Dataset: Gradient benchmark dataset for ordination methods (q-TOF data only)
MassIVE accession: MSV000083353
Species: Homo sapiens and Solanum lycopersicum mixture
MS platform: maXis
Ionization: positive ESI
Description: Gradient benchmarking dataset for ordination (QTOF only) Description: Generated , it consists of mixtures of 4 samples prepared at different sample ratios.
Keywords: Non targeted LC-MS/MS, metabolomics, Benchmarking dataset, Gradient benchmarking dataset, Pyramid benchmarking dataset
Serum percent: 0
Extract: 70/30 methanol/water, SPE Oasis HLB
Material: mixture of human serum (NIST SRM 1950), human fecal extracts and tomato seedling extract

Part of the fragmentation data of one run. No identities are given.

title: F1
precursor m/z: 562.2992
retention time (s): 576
|ProductMz|Height|
|:---|:---|
|176.9936|62|
|290.0627|56|
|297.1878|69|
|303.0972|61|
|305.1039|82|
|319.0808|62|
|332.1723|64|
|334.1945|87|
|356.1482|106|
|357.2313|56|
|366.1881|84|
|371.1643|76|
|402.1525|119|
|414.1880|121|
|415.1885|137|
|443.1862|89|
|443.2584|60|
|447.1723|76|
|448.1844|97|
|480.2680|144|
|481.2570|129|
|483.2565|74|
|497.2810|72|
|498.2790|999|
|499.2811|682|
|500.2818|97|
|512.2630|67|
|513.2672|63|
|514.2806|59|
|515.2469|72|
|516.2306|61|
|516.2919|135|
|517.2916|100|
|520.3042|56|
|530.2609|133|
|548.3735|103|
END

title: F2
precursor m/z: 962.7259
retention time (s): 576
|ProductMz|Height|
|:---|:---|
|131.0879|20|
|155.0732|27|
|161.1310|25|
|183.0666|21|
|191.0955|21|
|225.1863|21|
|275.0327|21|
|321.2791|38|
|442.1682|32|
|483.2888|21|
|483.3410|28|
|484.2868|69|
|484.3510|999|
|485.2887|32|
|485.3586|460|
|486.3606|160|
|496.3108|28|
|496.3557|21|
|497.1617|27|
|497.3223|86|
|498.3314|56|
|499.3770|82|
|500.2601|32|
|500.2961|24|
|500.3351|39|
|501.2749|36|
|501.3539|627|
|502.3073|40|
|502.3542|149|
|503.3557|67|
|504.2290|23|
|519.2980|36|
|520.3071|21|
|584.3477|23|
END

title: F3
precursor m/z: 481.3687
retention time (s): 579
|ProductMz|Height|
|:---|:---|
|93.0689|51|
|107.0880|51|
|109.0978|90|
|123.1175|76|
|124.1231|47|
|133.1052|52|
|137.0938|74|
|147.1154|74|
|149.0967|48|
|150.0950|99|
|151.1073|85|
|163.1469|63|
|165.0921|999|
|166.0944|47|
|177.0906|95|
|177.1622|53|
|187.1080|53|
|191.1057|83|
|199.1152|75|
|201.1635|106|
|202.1029|48|
|203.1050|89|
|205.1228|102|
|206.1280|71|
|215.1816|58|
|230.1245|72|
|255.2062|68|
|263.1247|56|
|308.3419|71|
|319.2609|61|
|321.2747|636|
|385.3359|67|
|397.3019|55|
|423.2716|48|
|479.3405|55|
|481.3627|206|
END

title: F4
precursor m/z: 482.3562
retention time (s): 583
|ProductMz|Height|
|:---|:---|
|93.0747|22|
|95.0872|30|
|107.0511|20|
|109.1017|33|
|133.0979|22|
|137.0914|26|
|145.1024|28|
|149.0939|70|
|149.1331|38|
|165.0903|957|
|166.0953|142|
|167.1007|37|
|173.1004|20|
|173.1327|28|
|175.1549|22|
|177.0915|28|
|180.1034|35|
|186.0644|100|
|187.0730|37|
|189.1267|45|
|201.1642|26|
|205.1191|49|
|209.1139|36|
|221.1640|25|
|251.1708|44|
|257.0707|35|
|319.2423|31|
|321.2763|999|
|322.2254|24|
|322.2808|172|
|323.2798|25|
|333.2197|22|
|339.2052|22|
|385.3502|24|
|407.2809|29|
END

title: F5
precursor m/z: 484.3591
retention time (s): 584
|ProductMz|Height|
|:---|:---|
|119.0803|45|
|137.1352|34|
|153.1648|34|
|161.1314|42|
|165.0889|184|
|166.0899|40|
|186.0662|78|
|187.0649|52|
|189.1628|38|
|199.1481|45|
|227.1113|40|
|229.0966|39|
|241.1463|38|
|292.1574|43|
|309.1274|34|
|315.1588|38|
|319.2580|49|
|321.2198|44|
|321.2756|999|
|322.2793|225|
|323.2832|44|
|335.2130|35|
|342.7171|33|
|439.2280|38|
|444.3748|38|
|481.3247|77|
|481.3604|75|
|482.3280|42|
END

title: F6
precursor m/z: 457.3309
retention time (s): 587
|ProductMz|Height|
|:---|:---|
|95.0842|64|
|107.0826|60|
|121.1016|40|
|123.1181|57|
|131.0797|60|
|133.1021|79|
|135.1136|81|
|136.1213|34|
|137.0569|33|
|139.1098|34|
|149.0934|34|
|157.1008|45|
|159.1189|62|
|161.1291|40|
|165.0905|999|
|173.0973|35|
|173.1289|48|
|175.1471|96|
|176.1511|34|
|177.0949|33|
|189.1652|95|
|191.1428|41|
|203.1068|98|
|203.1742|63|
|205.1218|171|
|211.0906|34|
|216.1811|44|
|220.1440|83|
|231.1376|55|
|247.1688|64|
|275.1919|38|
|321.2832|38|
|392.3298|33|
|439.3364|68|
|440.3254|66|
|457.3280|255|
END

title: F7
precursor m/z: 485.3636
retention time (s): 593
|ProductMz|Height|
|:---|:---|
|165.0920|13|
|166.0955|9|
|187.0723|15|
|189.0472|5|
|209.0766|7|
|321.2762|268|
|322.2803|60|
|323.2836|7|
|337.1989|7|
|482.3315|5|
|482.3966|7|
|483.3669|8|
|485.3591|999|
END

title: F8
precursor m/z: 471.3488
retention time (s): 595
|ProductMz|Height|
|:---|:---|
|93.0602|5|
|111.1156|6|
|125.0682|5|
|134.0661|5|
|151.0807|11|
|171.1199|5|
|173.0575|23|
|173.1320|7|
|179.0588|6|
|213.0858|39|
|214.0966|12|
|214.9283|7|
|223.0890|5|
|235.1494|9|
|243.0475|6|
|273.2198|5|
|283.1125|6|
|285.1735|9|
|303.1816|20|
|321.2757|114|
|322.2780|24|
|417.2002|6|
|417.2279|6|
|435.2325|9|
|469.3299|41|
|471.3434|999|
END

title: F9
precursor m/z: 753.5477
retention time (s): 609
|ProductMz|Height|
|:---|:---|
|97.1007|27|
|123.0447|23|
|149.1298|36|
|151.0737|58|
|165.0909|99|
|168.1036|23|
|177.0308|40|
|178.0901|27|
|180.0993|29|
|184.0719|37|
|313.1415|27|
|315.1486|25|
|328.1561|69|
|329.1631|28|
|425.3459|36|
|426.3455|34|
|485.3488|23|
|532.4097|42|
|574.4230|33|
|590.4330|44|
|592.4362|999|
|593.4412|435|
|594.4449|103|
|608.4244|65|
|609.4438|33|
|610.4438|243|
|611.4516|90|
|626.4182|26|
|627.4516|33|
|715.5068|41|
|717.5263|68|
|718.5222|51|
|733.5080|40|
|734.5131|52|
|751.4694|34|
|751.5299|35|
END

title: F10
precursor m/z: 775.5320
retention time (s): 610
|ProductMz|Height|
|:---|:---|
|85.0659|549|
|155.0699|614|
|159.1168|606|
|184.0760|999|
|251.1871|571|
|319.1933|635|
|341.2347|871|
|349.1889|592|
|457.3306|564|
|495.2764|549|
|650.4248|785|
|757.5044|621|
|773.5490|835|
END

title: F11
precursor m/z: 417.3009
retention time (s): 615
|ProductMz|Height|
|:---|:---|
|91.0505|39|
|105.0718|34|
|107.0869|68|
|109.1005|27|
|119.0845|25|
|121.1055|25|
|135.1156|25|
|136.0877|53|
|137.0946|73|
|145.0987|25|
|147.1182|67|
|155.0112|28|
|159.1162|27|
|161.1320|24|
|164.0818|140|
|165.0905|999|
|166.0917|114|
|173.1348|31|
|175.0968|28|
|187.1450|41|
|190.0971|32|
|191.1072|29|
|191.9736|28|
|195.1456|25|
|199.0242|25|
|203.1047|44|
|205.1188|33|
|242.1396|27|
|245.1753|24|
|251.0464|94|
|257.1495|28|
|307.1048|31|
|417.3044|46|
END

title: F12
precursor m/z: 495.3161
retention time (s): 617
|ProductMz|Height|
|:---|:---|
|95.0869|64|
|98.9829|94|
|108.0216|57|
|109.1009|98|
|123.0482|59|
|135.1214|58|
|140.0717|64|
|151.0768|512|
|152.0832|93|
|155.0076|149|
|165.0861|84|
|173.0981|91|
|191.1070|496|
|192.1129|131|
|204.1044|63|
|205.1255|91|
|231.0320|999|
|262.2207|54|
|271.0620|237|
|272.0735|61|
|309.1513|63|
|313.2065|60|
|331.2210|62|
|441.2034|62|
|460.3749|57|
END

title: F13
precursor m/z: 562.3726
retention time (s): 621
|ProductMz|Height|
|:---|:---|
|129.9716|270|
|151.9759|147|
|165.0895|230|
|170.9982|121|
|182.9726|104|
|183.9813|151|
|189.0051|143|
|196.0200|124|
|196.9850|103|
|201.0243|168|
|224.0490|115|
|237.0599|257|
|251.0757|373|
|252.0842|249|
|255.0672|372|
|256.0438|101|
|256.0756|281|
|264.0769|117|
|267.0846|111|
|268.0811|137|
|269.0836|999|
|270.0566|161|
|270.0890|427|
|281.0925|104|
|283.0970|392|
|306.1254|322|
|307.1357|147|
|308.1442|623|
|309.1497|224|
|325.1509|109|
|326.1617|380|
|327.1539|183|
|340.1331|218|
|543.3904|120|
|559.3827|229|
|560.3954|109|
END

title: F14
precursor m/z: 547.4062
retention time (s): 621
|ProductMz|Height|
|:---|:---|
|176.9916|21|
|293.1780|251|
|294.1823|43|
|311.1892|999|
|312.1912|195|
|313.1932|33|
|329.1998|268|
|330.2002|58|
|334.2045|40|
END

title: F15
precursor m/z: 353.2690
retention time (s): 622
|ProductMz|Height|
|:---|:---|
|116.9845|120|
|131.0001|654|
|132.9978|283|
|140.9830|337|
|142.9804|208|
|143.0007|416|
|144.9961|205|
|149.0090|258|
|153.0215|208|
|155.0061|167|
|156.9789|134|
|157.0135|303|
|159.0041|154|
|167.0350|190|
|169.0155|281|
|170.9926|506|
|172.9935|252|
|174.9909|999|
|176.9853|335|
|179.0389|112|
|181.0528|170|
|183.0490|139|
|185.0090|756|
|187.0074|270|
|189.0053|740|
|191.0000|521|
|195.0658|138|
|199.0002|197|
|199.0255|433|
|201.0018|207|
|201.0243|111|
|203.0212|366|
|205.0191|153|
|209.0836|175|
|269.0855|134|
|311.1909|111|
END

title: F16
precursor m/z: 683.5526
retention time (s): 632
|ProductMz|Height|
|:---|:---|
|114.1250|33|
|121.1010|30|
|132.0654|33|
|137.1301|34|
|181.0784|34|
|184.0638|31|
|196.1355|33|
|199.0241|33|
|231.0193|33|
|277.2159|37|
|310.1534|30|
|311.1346|35|
|313.2639|52|
|314.2766|42|
|351.1715|32|
|351.2501|172|
|353.0341|34|
|353.2652|999|
|354.2703|155|
|355.1899|58|
|425.3167|34|
|575.5117|66|
|681.3577|30|
|681.4683|38|
END

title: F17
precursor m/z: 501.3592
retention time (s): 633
|ProductMz|Height|
|:---|:---|
|106.0787|18|
|109.0612|20|
|139.1110|19|
|167.0552|28|
|221.1929|17|
|261.1479|19|
|295.2093|17|
|331.2242|18|
|391.2845|18|
|483.3504|24|
|499.2857|28|
|499.3477|109|
|501.3536|999|
END

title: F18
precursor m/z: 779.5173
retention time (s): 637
|ProductMz|Height|
|:---|:---|
|184.0717|200|
|197.0669|61|
|293.1780|60|
|299.2278|45|
|311.1889|208|
|322.2516|55|
|437.1878|70|
|467.3316|47|
|779.5143|999|
END

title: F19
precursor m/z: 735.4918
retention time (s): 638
|ProductMz|Height|
|:---|:---|
|162.0242|28|
|165.0902|176|
|179.0508|113|
|184.0709|33|
|189.0360|66|
|205.1230|26|
|233.0535|28|
|308.0611|31|
|308.0903|109|
|309.0901|44|
|429.3710|28|
|467.3472|29|
|605.3726|27|
|605.4128|54|
|733.4534|78|
|733.5049|37|
|735.4872|999|
END

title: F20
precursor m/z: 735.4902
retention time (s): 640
|ProductMz|Height|
|:---|:---|
|130.0454|24|
|162.0198|176|
|165.0909|796|
|166.0941|91|
|177.1015|32|
|179.0476|638|
|180.0440|38|
|180.1006|23|
|181.0428|38|
|184.0707|35|
|189.0331|87|
|205.0641|37|
|205.1243|26|
|217.1196|37|
|227.0439|22|
|233.0593|220|
|245.0630|27|
|289.2183|24|
|291.0619|30|
|308.0903|999|
|309.0919|85|
|310.0797|41|
|428.3645|25|
|429.3701|31|
|485.3711|24|
|605.3926|121|
|607.4061|43|
|677.4830|41|
|733.4839|20|
|735.4838|973|
END

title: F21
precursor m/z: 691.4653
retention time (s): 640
|ProductMz|Height|
|:---|:---|
|127.0718|20|
|136.9889|19|
|137.0957|32|
|157.0840|23|
|184.0753|73|
|228.1821|20|
|319.2650|24|
|337.1423|25|
|355.2607|20|
|374.3046|19|
|405.2320|21|
|520.5031|21|
|576.5034|23|
|633.4494|31|
|634.4129|20|
|677.4290|19|
|689.4503|20|
|691.4583|999|
END

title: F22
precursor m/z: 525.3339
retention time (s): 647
|ProductMz|Height|
|:---|:---|
|135.1165|52|
|149.0939|46|
|163.1129|124|
|164.0828|202|
|165.0908|999|
|166.0905|108|
|177.0942|106|
|177.1233|55|
|189.0864|58|
|191.1052|83|
|199.1110|46|
|205.1209|165|
|219.1392|72|
|277.1033|67|
|317.2074|70|
|318.2093|61|
|385.3013|45|
|427.3506|66|
|428.3621|313|
|429.3670|50|
|446.3740|49|
END

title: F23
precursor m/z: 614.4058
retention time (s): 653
|ProductMz|Height|
|:---|:---|
|165.9715|56|
|201.0205|62|
|224.0467|80|
|242.0585|95|
|243.0633|82|
|250.0621|77|
|251.0689|67|
|255.0652|155|
|256.0764|90|
|263.0698|99|
|264.0784|99|
|267.0832|56|
|275.0723|207|
|276.0798|48|
|277.0858|227|
|278.0963|196|
|279.0895|52|
|281.0834|94|
|284.0705|44|
|289.0947|55|
|291.1004|92|
|292.1088|82|
|295.0975|418|
|296.1035|68|
|305.1203|47|
|309.1165|72|
|330.1244|63|
|332.1422|259|
|333.1540|86|
|334.1600|999|
|335.1628|421|
|336.1665|62|
|337.1314|44|
|337.1646|89|
|352.1800|88|
|611.4274|56|
END

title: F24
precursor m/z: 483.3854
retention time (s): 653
|ProductMz|Height|
|:---|:---|
|109.0634|18|
|121.0645|28|
|175.1477|28|
|189.1615|44|
|205.0740|26|
|209.0770|25|
|227.1051|38|
|237.1098|26|
|270.1420|34|
|319.2606|47|
|321.2744|333|
|322.2708|47|
|443.3486|20|
|480.3186|31|
|481.3647|495|
|483.3806|999|
END

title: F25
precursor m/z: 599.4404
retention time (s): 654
|ProductMz|Height|
|:---|:---|
|319.1940|449|
|320.1989|66|
|337.2037|999|
|338.2083|178|
|339.2074|34|
|355.2136|38|
|356.2202|24|
|360.2216|39|
END

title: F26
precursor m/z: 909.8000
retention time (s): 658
|ProductMz|Height|
|:---|:---|
|123.1183|50|
|127.1107|55|
|135.1153|56|
|147.1160|103|
|149.0947|117|
|149.1340|84|
|177.1641|62|
|187.1465|65|
|189.1252|133|
|191.1733|64|
|203.1798|447|
|205.1938|130|
|207.1715|246|
|217.1981|251|
|218.1989|51|
|219.2043|74|
|221.1949|93|
|231.2116|51|
|243.2052|51|
|271.2414|156|
|283.2332|52|
|285.2535|60|
|369.3137|65|
|407.3632|235|
|408.3644|80|
|413.3336|48|
|413.3708|67|
|425.3756|999|
|426.3801|259|
|427.3877|66|
|443.3851|445|
|444.3861|97|
|445.3454|90|
|445.3954|78|
|471.3372|53|
|517.3190|68|
END

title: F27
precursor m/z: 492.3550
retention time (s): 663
|ProductMz|Height|
|:---|:---|
|119.0836|35|
|145.1033|26|
|192.0080|56|
|192.0473|999|
|193.0513|176|
|194.0438|68|
|214.0421|31|
|218.1251|27|
|233.1058|27|
|456.2516|29|
|456.3329|267|
|457.3311|101|
|474.3345|176|
|475.3083|51|
|475.3435|48|
|476.3871|26|
|489.3585|33|
|490.2733|43|
|490.3446|25|
END

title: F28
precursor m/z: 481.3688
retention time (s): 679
|ProductMz|Height|
|:---|:---|
|85.0322|46|
|123.1143|41|
|131.0871|37|
|144.9588|39|
|165.0874|44|
|187.0735|44|
|225.0405|36|
|239.1023|47|
|241.2004|42|
|255.2295|111|
|256.2733|45|
|284.2929|46|
|355.3134|36|
|451.3448|59|
|478.3230|48|
|479.3481|66|
|481.3663|999|
END

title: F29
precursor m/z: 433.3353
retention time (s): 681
|ProductMz|Height|
|:---|:---|
|97.0317|43|
|109.0998|49|
|125.0951|53|
|135.0771|51|
|137.0600|999|
|138.0607|118|
|145.1026|51|
|149.0660|43|
|149.0994|158|
|151.0772|58|
|159.0821|67|
|162.0503|42|
|163.0765|90|
|165.0885|51|
|175.1137|67|
|177.0892|891|
|178.0951|157|
|181.0532|42|
|185.0117|43|
|185.0385|41|
|189.1235|111|
|191.1062|265|
|191.1463|54|
|192.1079|51|
|195.1156|60|
|199.0106|52|
|201.1582|45|
|213.1648|63|
|219.0438|66|
|277.2536|46|
|386.3126|58|
|414.3146|55|
|415.3164|53|
|423.9902|55|
|431.2853|60|
|433.3291|44|
END

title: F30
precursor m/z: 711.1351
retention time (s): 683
|ProductMz|Height|
|:---|:---|
|107.0893|65|
|134.9812|127|
|151.1451|41|
|174.1316|44|
|184.0711|57|
|215.1695|53|
|219.1276|39|
|223.0721|41|
|234.1169|42|
|267.1198|52|
|277.2156|44|
|360.0380|70|
|397.0520|49|
|409.1741|40|
|430.3250|73|
|447.2749|39|
|575.4572|42|
|597.4838|127|
|598.4850|52|
|709.4694|89|
|709.5401|49|
|711.1292|999|
END

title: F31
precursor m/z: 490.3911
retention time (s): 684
|ProductMz|Height|
|:---|:---|
|107.0892|34|
|119.0866|55|
|134.0590|123|
|146.0574|71|
|147.1152|44|
|158.0612|134|
|159.1186|36|
|161.1362|42|
|172.0797|42|
|173.1396|42|
|175.1475|41|
|178.0863|51|
|180.1037|44|
|183.1138|38|
|187.1467|61|
|195.1413|37|
|198.0927|47|
|206.0791|160|
|209.0886|37|
|211.1471|36|
|213.1595|88|
|221.1861|47|
|224.0886|90|
|225.1138|34|
|239.0542|34|
|245.1909|40|
|269.2248|40|
|339.2615|46|
|400.3334|43|
|400.3677|65|
|401.3640|45|
|428.3434|53|
|462.3359|41|
|472.3250|45|
|473.3340|39|
|490.3887|999|
END

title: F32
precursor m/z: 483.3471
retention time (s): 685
|ProductMz|Height|
|:---|:---|
|133.1008|55|
|151.1055|36|
|157.0679|37|
|168.9821|31|
|169.0036|32|
|171.0752|31|
|181.0798|34|
|187.0804|37|
|191.0226|46|
|228.2308|468|
|246.2426|53|
|255.2459|30|
|283.2639|280|
|284.2646|112|
|297.2504|32|
|317.2363|32|
|319.2647|56|
|321.2767|72|
|335.2534|60|
|366.2552|32|
|463.3058|36|
|465.3289|259|
|466.2885|42|
|466.3338|80|
|467.3162|32|
|481.3091|43|
|481.3647|274|
|483.3444|999|
END

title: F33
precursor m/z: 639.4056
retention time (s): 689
|ProductMz|Height|
|:---|:---|
|109.0241|27|
|137.0957|18|
|148.0409|17|
|148.1169|22|
|153.9891|19|
|177.0887|97|
|193.0811|17|
|211.0935|20|
|241.1014|22|
|250.1527|18|
|253.1775|17|
|266.2850|22|
|295.1085|18|
|311.1573|48|
|313.1746|23|
|327.1982|19|
|335.2121|19|
|364.2021|16|
|391.1862|19|
|405.2246|21|
|467.2719|19|
|485.3023|29|
|512.3613|17|
|533.3226|21|
|547.3405|119|
|548.3434|36|
|549.3541|20|
|565.3250|39|
|566.3192|19|
|621.3952|137|
|622.3963|60|
|624.4135|21|
|636.1357|21|
|639.4012|999|
END

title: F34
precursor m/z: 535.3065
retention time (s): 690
|ProductMz|Height|
|:---|:---|
|98.9845|21|
|125.0929|24|
|150.0672|29|
|151.0872|22|
|155.0086|31|
|163.0706|21|
|176.9874|23|
|187.0067|24|
|203.1118|20|
|218.1333|20|
|241.1545|29|
|247.0071|23|
|257.0808|29|
|263.2362|29|
|272.0921|32|
|278.9587|19|
|281.1781|36|
|283.1830|113|
|284.1978|27|
|296.9385|22|
|303.8581|20|
|311.2225|54|
|313.1709|21|
|313.1942|25|
|314.2067|30|
|326.9477|20|
|331.2101|70|
|332.2241|26|
|361.1422|20|
|408.7913|20|
|475.3813|22|
|533.3700|78|
|535.3022|999|
END

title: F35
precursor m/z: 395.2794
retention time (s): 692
|ProductMz|Height|
|:---|:---|
|116.9731|211|
|130.9988|278|
|142.9981|274|
|145.0175|225|
|148.9631|264|
|150.9589|109|
|154.0166|96|
|157.0139|197|
|158.9946|153|
|167.0373|135|
|169.0286|96|
|170.9932|316|
|171.0327|100|
|173.0091|389|
|174.9901|999|
|176.9863|435|
|177.0047|309|
|181.0508|185|
|184.9874|195|
|185.0102|346|
|187.0046|164|
|187.0230|162|
|189.0058|905|
|191.0013|229|
|195.0644|113|
|199.0048|157|
|199.0247|299|
|201.0189|95|
|203.0208|346|
|207.0685|100|
|209.0819|107|
|253.0765|101|
|264.2700|275|
|313.1659|187|
|331.1766|131|
|395.2771|257|
END

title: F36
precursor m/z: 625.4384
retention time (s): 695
|ProductMz|Height|
|:---|:---|
|393.9704|38|
|413.9763|21|
|415.9713|23|
|455.9886|37|
|475.9931|34|
|477.9901|63|
|540.0068|137|
|541.0099|40|
|558.0141|50|
|622.0293|999|
|623.0327|349|
END

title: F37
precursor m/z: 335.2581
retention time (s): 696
|ProductMz|Height|
|:---|:---|
|100.0709|57|
|123.0798|45|
|313.2049|168|
|314.2063|78|
|331.2141|314|
|332.2146|53|
|335.2549|999|
END

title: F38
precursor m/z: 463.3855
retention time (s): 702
|ProductMz|Height|
|:---|:---|
|137.0957|26|
|139.0750|30|
|149.0954|156|
|163.1116|103|
|165.0906|999|
|166.0944|121|
|175.1118|51|
|177.0905|172|
|177.1270|31|
|179.1071|50|
|187.1101|32|
|189.0908|39|
|189.1267|38|
|190.0968|30|
|191.1060|185|
|192.1098|21|
|199.1117|22|
|201.1267|44|
|203.1064|133|
|203.1430|52|
|204.1109|23|
|205.1211|304|
|206.1263|36|
|215.1416|25|
|217.1205|57|
|219.1371|83|
|231.1383|109|
|233.1549|46|
|245.1535|21|
|289.2158|23|
|301.2153|20|
|399.3245|21|
|427.3561|133|
|428.3587|41|
END

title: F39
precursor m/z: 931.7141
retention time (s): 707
|ProductMz|Height|
|:---|:---|
|267.1150|22|
|468.3246|24|
|469.3314|113|
|470.3229|21|
|471.2113|22|
|485.3599|999|
|486.3624|333|
|487.3675|52|
END

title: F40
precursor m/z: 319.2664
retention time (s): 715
|ProductMz|Height|
|:---|:---|
|81.0733|38|
|109.0649|222|
|115.9708|36|
|137.0584|999|
|138.0618|100|
|149.0940|34|
|177.0934|34|
|235.0189|35|
|263.1614|41|
END
